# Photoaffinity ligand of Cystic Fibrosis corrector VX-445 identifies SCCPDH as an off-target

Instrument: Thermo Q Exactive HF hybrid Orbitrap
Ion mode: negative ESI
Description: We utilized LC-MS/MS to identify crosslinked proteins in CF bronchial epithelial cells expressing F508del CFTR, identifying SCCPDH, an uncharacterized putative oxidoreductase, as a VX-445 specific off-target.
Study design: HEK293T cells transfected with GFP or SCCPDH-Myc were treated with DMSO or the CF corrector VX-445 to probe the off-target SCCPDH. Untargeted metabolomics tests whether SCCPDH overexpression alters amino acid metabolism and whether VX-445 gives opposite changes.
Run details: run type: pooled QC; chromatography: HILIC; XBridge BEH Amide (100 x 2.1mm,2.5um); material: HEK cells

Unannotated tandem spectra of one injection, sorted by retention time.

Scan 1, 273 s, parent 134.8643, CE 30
- tall (above 30% of base peak): 134.8646
- short (below 10%): 63.7570 / 64.2950 / 65.7679 / 68.3150 / 102.5001 / 130.6562

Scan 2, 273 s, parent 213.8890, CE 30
- tall (above 30% of base peak): 125.8723 / 157.8625
- medium (10-30%): 177.9024
- short (below 10%): 65.0557

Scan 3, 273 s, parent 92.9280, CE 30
- tall (above 30% of base peak): 92.9277
- short (below 10%): 54.0120 / 54.0390 / 65.0143

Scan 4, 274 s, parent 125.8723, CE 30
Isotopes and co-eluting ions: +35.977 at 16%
- tall (above 30% of base peak): 125.8724
- short (below 10%): 62.9793 / 67.0063

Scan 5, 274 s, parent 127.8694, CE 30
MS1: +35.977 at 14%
- tall (above 30% of base peak): 127.8691
- medium (10-30%): 51.7115 / 70.8624 / 88.4469 / 97.4351
- short (below 10%): 96.5665 / 112.7831

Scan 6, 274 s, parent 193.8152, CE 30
- tall (above 30% of base peak): 158.8462 / 193.8153

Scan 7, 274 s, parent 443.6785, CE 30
- tall (above 30% of base peak): 52.4886 / 84.8531 / 89.8486 / 96.2150 / 98.3645 / 107.5807 / 110.6990 / 116.9076 / 150.2067 / 155.7062 / 199.7359 / 216.3041 / 328.5718 / 351.9709

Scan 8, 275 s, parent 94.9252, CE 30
- tall (above 30% of base peak): 94.9251
- medium (10-30%): 68.0142 / 69.3453

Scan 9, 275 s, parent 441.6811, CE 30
- tall (above 30% of base peak): 72.9054 / 73.9569 / 103.9900 / 297.0154

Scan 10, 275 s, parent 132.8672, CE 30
- tall (above 30% of base peak): 132.8672
- short (below 10%): 54.9037 / 72.9044 / 75.9948 / 88.0242

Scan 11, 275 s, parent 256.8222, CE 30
- tall (above 30% of base peak): 220.8453
- short (below 10%): 216.9901 / 220.8701 / 221.8422

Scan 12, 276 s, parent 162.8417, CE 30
- tall (above 30% of base peak): 162.8385
- short (below 10%): 92.9955 / 118.9915 / 142.9921
